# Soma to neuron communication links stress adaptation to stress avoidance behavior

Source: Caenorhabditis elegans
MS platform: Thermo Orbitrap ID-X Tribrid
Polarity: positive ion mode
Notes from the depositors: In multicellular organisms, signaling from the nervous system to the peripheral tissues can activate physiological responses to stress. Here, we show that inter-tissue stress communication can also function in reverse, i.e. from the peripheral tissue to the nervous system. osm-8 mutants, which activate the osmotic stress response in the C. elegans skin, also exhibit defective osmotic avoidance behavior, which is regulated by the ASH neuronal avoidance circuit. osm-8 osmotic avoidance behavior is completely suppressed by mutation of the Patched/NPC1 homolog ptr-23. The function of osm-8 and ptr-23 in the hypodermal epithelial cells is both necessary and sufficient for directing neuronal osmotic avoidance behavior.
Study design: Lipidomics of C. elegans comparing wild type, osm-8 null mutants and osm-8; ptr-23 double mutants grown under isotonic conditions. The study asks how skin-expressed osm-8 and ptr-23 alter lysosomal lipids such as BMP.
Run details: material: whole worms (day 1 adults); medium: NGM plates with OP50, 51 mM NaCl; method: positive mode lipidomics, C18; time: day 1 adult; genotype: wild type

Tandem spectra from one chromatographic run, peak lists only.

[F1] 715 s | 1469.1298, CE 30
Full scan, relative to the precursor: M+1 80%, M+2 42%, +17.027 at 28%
m/z (Th)	184.0731	575.5048	753.6179
int	100	3	9

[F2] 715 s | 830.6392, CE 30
m/z (Th)	146.9815	184.0730	341.3053	487.2211	575.5000	625.5223	647.3618	647.5008	647.6428	648.5060	771.4928	772.4987
int	52	66	5	5	8	11	4	100	4	12	35	4

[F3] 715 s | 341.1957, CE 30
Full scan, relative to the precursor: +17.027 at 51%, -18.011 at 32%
m/z (Th)	55.9167	101.8749	123.0812	228.7738	247.2017
int	92	93	100	87	100

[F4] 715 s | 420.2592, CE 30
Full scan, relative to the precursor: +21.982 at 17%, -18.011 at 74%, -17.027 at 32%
m/z (Th)	54.6434	57.4651	59.4042	74.7168	130.7325	210.1858
int	84	84	86	86	88	100

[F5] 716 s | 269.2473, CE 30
m/z (Th)	59.5600	172.3677
int	100	93

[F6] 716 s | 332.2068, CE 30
m/z (Th)	50.1196	92.5438	103.5457	122.5830	168.2672	285.2198
int	100	100	82	86	82	85

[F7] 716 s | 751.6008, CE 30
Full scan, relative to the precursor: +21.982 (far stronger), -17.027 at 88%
m/z (Th)	184.0732
int	100

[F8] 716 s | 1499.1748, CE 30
m/z (Th)	184.0731	746.5695	753.6190
int	100	7	5

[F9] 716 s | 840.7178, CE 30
m/z (Th)	93.4178	143.9076	184.0738	304.1003
int	62	48	100	55

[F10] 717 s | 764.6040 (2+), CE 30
m/z (Th)	184.0734	354.1388	623.5018	1050.2821
int	100	38	50	40

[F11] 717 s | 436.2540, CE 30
m/z (Th)	54.3818	56.6440	60.2716	87.6654	105.3228	149.0228
int	35	35	31	30	34	100

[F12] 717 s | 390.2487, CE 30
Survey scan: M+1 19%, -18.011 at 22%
m/z (Th)	71.0854	88.1125	149.0231	151.0733
int	14	14	100	12

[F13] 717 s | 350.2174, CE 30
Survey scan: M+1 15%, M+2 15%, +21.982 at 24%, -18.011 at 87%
m/z (Th)	51.4006	102.6962	114.8951	120.4889	231.4763	302.4792
int	85	97	96	91	100	89

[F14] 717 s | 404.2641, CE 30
m/z (Th)	82.3991	159.1511
int	100	97

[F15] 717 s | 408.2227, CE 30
m/z (Th)	59.9906	89.0593	101.0593	183.1669	279.0398
int	100	87	92	93	95

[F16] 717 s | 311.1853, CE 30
m/z (Th)	50.6688	68.7825	131.7512	167.6222	235.0996
int	84	85	100	88	88

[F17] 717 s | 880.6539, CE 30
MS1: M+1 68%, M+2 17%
m/z (Th)	98.6464	143.3827	184.0734	822.6010
int	3	4	100	5

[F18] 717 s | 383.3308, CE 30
m/z (Th)	50.4626	53.5743	61.1229	62.1262	72.8030	128.9673	160.5885	260.3434	383.3300
int	21	22	22	22	23	21	24	24	100

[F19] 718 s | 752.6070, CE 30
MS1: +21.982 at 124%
m/z (Th)	184.0733
int	100

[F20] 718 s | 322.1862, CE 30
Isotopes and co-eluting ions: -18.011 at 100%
m/z (Th)	102.9720	164.0366	209.8967	240.9449
int	100	99	94	90

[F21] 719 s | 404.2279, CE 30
m/z (Th)	55.3323	80.1514	122.2885	125.4756	131.1053	195.5736
int	91	82	81	100	90	94

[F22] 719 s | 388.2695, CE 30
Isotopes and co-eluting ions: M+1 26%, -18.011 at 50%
m/z (Th)	88.1127	98.9079	123.9032	238.1189	273.8224
int	100	57	58	62	57

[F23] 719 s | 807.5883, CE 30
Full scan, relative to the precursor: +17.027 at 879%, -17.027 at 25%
m/z (Th)	86.0964	146.9816	184.0732	591.5360	624.5060
int	4	6	100	5	6

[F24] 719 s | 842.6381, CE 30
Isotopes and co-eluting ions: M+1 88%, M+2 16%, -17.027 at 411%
m/z (Th)	90.4970	121.6078	161.5010	184.0729	187.0491	204.1186
int	9	8	9	100	9	8

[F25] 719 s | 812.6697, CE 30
m/z (Th)	86.0963	184.0733	185.0766	186.0777
int	3	100	23	9

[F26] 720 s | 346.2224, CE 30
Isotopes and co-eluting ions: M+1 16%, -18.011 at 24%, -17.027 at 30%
m/z (Th)	74.0379	118.8911	140.1409	276.1380
int	98	96	100	86

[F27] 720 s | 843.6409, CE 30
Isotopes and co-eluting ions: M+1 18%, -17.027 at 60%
m/z (Th)	126.0328	134.8973	146.9823	172.8856	184.0735	438.0251	617.7888	639.5362	661.5172	785.5090
int	11	12	83	11	62	11	13	25	100	27

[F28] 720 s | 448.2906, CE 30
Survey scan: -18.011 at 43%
m/z (Th)	50.0311	55.0698	95.0855	96.0778	146.8299	249.9381	333.8532
int	86	100	80	90	92	89	95

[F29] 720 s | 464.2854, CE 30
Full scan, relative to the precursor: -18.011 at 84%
m/z (Th)	51.9746	52.5954	57.9434	60.9222	73.7526
int	76	85	88	100	74

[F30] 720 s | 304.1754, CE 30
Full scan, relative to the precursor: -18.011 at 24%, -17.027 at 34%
m/z (Th)	52.9220	58.1614	130.3607	131.7095	142.5103	183.4613
int	92	89	88	88	98	100

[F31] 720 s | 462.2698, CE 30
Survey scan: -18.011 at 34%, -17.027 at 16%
m/z (Th)	53.9619	107.0885	157.9384	256.1822	360.3109	439.0326
int	97	79	87	85	100	92

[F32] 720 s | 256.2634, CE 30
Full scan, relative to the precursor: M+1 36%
m/z (Th)	108.3989	124.6722	132.3920	135.7921	239.1259	256.2632
int	20	20	23	22	26	100

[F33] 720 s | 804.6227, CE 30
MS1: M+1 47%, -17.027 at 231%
m/z (Th)	146.9800	184.0733	271.7835	576.5090
int	13	100	11	15

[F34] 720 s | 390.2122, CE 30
m/z (Th)	111.8540	112.9884	149.0228	167.0339	343.8007
int	16	17	100	17	17

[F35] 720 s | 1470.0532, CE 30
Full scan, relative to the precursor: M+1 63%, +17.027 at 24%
m/z (Th)	184.0730	575.5064	587.5034	601.5217	613.5209	972.8023	1223.2324
int	100	25	31	46	31	11	12

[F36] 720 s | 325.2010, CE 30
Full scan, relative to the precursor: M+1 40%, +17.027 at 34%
m/z (Th)	56.6409	98.9469	103.2660	118.3784	310.4832	310.6488
int	75	89	100	94	96	92

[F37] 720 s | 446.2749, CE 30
m/z (Th)	88.1120	121.1396	155.8706	156.0854
int	100	82	95	84

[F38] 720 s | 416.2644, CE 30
m/z (Th)	60.9934	65.0989	66.7054	95.2415	308.5941
int	83	94	83	90	100

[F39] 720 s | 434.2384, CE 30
m/z (Th)	64.5946	69.0707	79.5137	134.6608	262.5127
int	90	94	100	91	94

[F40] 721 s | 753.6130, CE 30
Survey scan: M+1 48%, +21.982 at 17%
m/z (Th)	184.0733
int	100

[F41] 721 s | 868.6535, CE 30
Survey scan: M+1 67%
m/z (Th)	184.0731	810.5910
int	100	8

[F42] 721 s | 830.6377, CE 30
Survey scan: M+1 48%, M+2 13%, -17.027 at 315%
m/z (Th)	146.9824	184.0731	647.4985	772.5974
int	6	100	7	6

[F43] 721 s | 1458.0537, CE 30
m/z (Th)	184.0723	246.8270	263.2378	306.2784	575.5034	576.5063	601.5195	602.5232	618.7619	771.4164
int	5	4	8	4	86	13	100	11	4	5

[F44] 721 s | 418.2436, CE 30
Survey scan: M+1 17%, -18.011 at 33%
m/z (Th)	74.7773	75.5959	140.6801	196.3942	228.5158
int	97	96	96	100	98

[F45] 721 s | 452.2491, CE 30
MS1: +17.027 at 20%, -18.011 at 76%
m/z (Th)	54.2609	59.2242	133.0860
int	85	99	100

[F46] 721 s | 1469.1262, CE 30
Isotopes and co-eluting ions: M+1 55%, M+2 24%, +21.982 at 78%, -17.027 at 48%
m/z (Th)	184.0732	380.9001	410.7129	587.5005	601.5231
int	100	17	15	15	25

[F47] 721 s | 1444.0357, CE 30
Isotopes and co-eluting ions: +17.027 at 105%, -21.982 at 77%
m/z (Th)	167.1093	180.7914	262.9232	407.9616	575.5035	576.5114	587.5040	588.5000
int	53	58	54	56	100	84	85	84

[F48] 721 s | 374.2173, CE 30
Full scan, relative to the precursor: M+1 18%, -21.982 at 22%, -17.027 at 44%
m/z (Th)	57.0210	63.0575	78.9603	97.0265	97.0638	171.0485	189.8126	248.9507	279.8183	286.7494	302.3639	322.0634	337.3341	368.6761
int	76	78	91	78	79	87	81	81	86	77	87	87	78	100

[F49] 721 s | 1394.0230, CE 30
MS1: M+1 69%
m/z (Th)	315.6120	537.4894	575.5015
int	17	74	100

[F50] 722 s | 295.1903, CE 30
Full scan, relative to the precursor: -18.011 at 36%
m/z (Th)	55.7663	58.8479	80.9927	87.5343	94.4743	118.2271	136.7230	145.4194	170.8397
int	89	80	91	81	100	80	93	79	76

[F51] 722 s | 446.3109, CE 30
m/z (Th)	54.5825	59.4823	69.2662	80.8311	120.9998	214.9698
int	100	81	94	96	90	95

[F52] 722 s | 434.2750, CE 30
m/z (Th)	52.3025	68.8711	86.2460	143.6981
int	97	100	98	93

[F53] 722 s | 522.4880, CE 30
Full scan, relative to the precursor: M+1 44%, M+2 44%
m/z (Th)	68.1180	110.6435	123.3148	224.7852	422.4001	522.4926
int	52	49	44	40	61	100

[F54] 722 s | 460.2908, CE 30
m/z (Th)	53.9941	175.8310	218.9305	243.1273
int	100	100	100	96

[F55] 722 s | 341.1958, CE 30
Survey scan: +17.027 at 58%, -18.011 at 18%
m/z (Th)	61.8910	101.0544	103.0923	326.2758
int	100	79	77	95

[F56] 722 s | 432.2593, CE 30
m/z (Th)	88.1118	101.8486	136.0465	378.9975
int	100	84	73	84

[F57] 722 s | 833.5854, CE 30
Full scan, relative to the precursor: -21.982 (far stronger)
m/z (Th)	135.1169	146.9816	147.9851	184.0731	491.2543	627.5338	628.5395	649.5184	650.5194	773.5071	774.5099	833.5883
int	4	100	5	41	3	9	21	31	88	8	34	25

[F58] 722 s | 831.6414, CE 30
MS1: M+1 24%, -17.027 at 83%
m/z (Th)	95.0853	146.9818	147.0493	184.0732	185.0770	343.8043	491.2596	627.5371	644.2780	649.5173	773.5051
int	4	92	4	65	7	5	4	27	4	100	39

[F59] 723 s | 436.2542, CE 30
m/z (Th)	138.9738	149.0241	174.9694	314.3535	404.6555
int	56	100	65	54	51

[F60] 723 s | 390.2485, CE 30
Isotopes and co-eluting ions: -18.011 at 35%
m/z (Th)	71.0856	91.0045	104.9639	149.0230
int	19	16	17	100

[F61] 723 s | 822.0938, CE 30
m/z (Th)	184.0733
int	100

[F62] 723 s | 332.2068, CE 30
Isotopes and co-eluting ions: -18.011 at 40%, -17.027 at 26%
m/z (Th)	59.9827	76.9023	80.9128	101.0272	113.9508	133.1171	153.9770	198.2346	202.8892	247.7868	302.1682	303.1646	303.8439	307.1129
int	83	84	91	92	83	85	86	86	80	100	80	83	85	96

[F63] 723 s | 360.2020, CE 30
m/z (Th)	53.4577	56.3361	71.1794	72.1434	79.2875	118.2102	186.5033	191.2260	211.5954	319.2376	326.9137
int	74	69	77	94	69	77	74	71	70	87	100

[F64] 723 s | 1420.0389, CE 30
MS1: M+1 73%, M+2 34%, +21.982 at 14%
m/z (Th)	427.8079	537.4887	538.4919	563.4998	564.5045	575.5025	576.5004	597.2848	601.5214	602.5175	742.9511	822.4421	879.6508
int	20	83	57	30	51	49	23	20	100	86	19	21	19

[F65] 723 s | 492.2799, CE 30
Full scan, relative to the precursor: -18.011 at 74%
m/z (Th)	67.2514	71.3017	72.9767	90.6601	156.5635	172.4385	173.7899	183.4988	196.3387	206.3383	215.3469	433.9027
int	72	100	69	91	83	71	96	71	68	70	71	72

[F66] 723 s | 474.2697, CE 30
m/z (Th)	52.8547	55.3924	89.6505	122.2497	195.4661	216.4237	258.1917
int	96	88	88	92	91	100	85

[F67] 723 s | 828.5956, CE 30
m/z (Th)	184.0728	329.8239
int	100	14

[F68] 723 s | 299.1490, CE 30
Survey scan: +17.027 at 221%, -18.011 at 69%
m/z (Th)	121.5117	143.3613	144.1297	149.6676	168.8528	174.3700
int	100	87	81	73	80	88

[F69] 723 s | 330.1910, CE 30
m/z (Th)	51.1392	58.4570	66.6232	68.7365	75.4976	128.1292	130.3243	130.3360
int	89	89	95	95	96	81	100	86

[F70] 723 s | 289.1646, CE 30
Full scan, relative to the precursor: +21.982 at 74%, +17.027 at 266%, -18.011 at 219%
m/z (Th)	50.3752	71.9385	87.7245	127.7261	175.4312	277.6216
int	89	92	98	100	94	99

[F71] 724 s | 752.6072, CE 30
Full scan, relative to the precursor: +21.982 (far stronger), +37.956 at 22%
m/z (Th)	184.0731
int	100

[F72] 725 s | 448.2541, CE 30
m/z (Th)	70.0234	181.2537
int	97	100

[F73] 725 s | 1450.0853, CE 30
m/z (Th)	184.0732	444.1357	804.1262
int	100	9	9

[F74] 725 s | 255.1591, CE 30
m/z (Th)	224.4422	237.1851
int	96	100

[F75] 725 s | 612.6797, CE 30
m/z (Th)	92.1957	92.9321	155.5740	167.2529	207.0205	211.3538	399.9983
int	100	88	75	83	78	83	82

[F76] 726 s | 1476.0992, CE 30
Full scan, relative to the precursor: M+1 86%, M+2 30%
m/z (Th)	184.0733	734.5721	772.5824
int	100	6	6

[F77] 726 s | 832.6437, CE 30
m/z (Th)	95.0853	146.9816	184.0735	185.0763	491.2563	627.5322	628.5402	649.5165	650.5204	773.5098	774.5129
int	4	80	17	4	6	22	4	100	15	36	5

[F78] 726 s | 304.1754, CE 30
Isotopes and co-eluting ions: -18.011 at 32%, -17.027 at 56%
m/z (Th)	54.0819	59.9715	79.3945	79.6544	157.2385	176.9450
int	68	100	60	71	65	74

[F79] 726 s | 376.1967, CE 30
m/z (Th)	60.4880	60.6867	74.4641	76.5229	332.8262
int	90	100	83	95	90

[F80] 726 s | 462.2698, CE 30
m/z (Th)	61.7098	70.3679	93.2503	118.2904	189.4119	357.2519
int	68	75	100	86	66	82

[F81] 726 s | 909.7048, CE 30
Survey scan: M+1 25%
m/z (Th)	97.8035	166.8485	239.2949	759.4297
int	77	90	100	90

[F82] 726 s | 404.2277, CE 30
m/z (Th)	68.0263	88.1119	99.0439	135.1332	232.0790
int	83	99	100	76	79

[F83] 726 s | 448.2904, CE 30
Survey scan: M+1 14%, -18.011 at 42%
m/z (Th)	88.1118	120.0204	401.3466	443.1859
int	100	45	55	52

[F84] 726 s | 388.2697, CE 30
m/z (Th)	55.0660	77.3378	88.1124	93.7464	104.0196	105.5793	147.5762	149.3169	149.5443
int	64	54	100	53	59	64	58	55	66

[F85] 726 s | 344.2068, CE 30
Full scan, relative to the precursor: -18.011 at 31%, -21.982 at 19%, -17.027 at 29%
m/z (Th)	51.4738	59.0594	70.9465	74.5523	101.4153
int	92	83	100	79	84

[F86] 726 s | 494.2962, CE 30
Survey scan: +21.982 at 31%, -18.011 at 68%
m/z (Th)	108.0663	175.4911	308.5435	332.0512	460.4771
int	85	94	90	100	93

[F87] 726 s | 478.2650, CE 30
m/z (Th)	86.4339	88.1121	90.1072	119.2727	214.6551	309.5935	384.2493
int	30	100	40	33	33	29	30

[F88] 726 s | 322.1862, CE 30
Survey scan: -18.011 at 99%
m/z (Th)	67.6992	70.0786	70.5732	75.1722	90.6552	95.1834	159.6226
int	82	93	80	100	87	81	91

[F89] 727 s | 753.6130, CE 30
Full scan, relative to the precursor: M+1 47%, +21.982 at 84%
m/z (Th)	184.0733	613.5186
int	100	4

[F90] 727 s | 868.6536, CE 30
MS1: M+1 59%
m/z (Th)	184.0731	810.6092
int	100	7

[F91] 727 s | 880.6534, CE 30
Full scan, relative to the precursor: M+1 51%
m/z (Th)	184.0730	822.6060
int	100	5
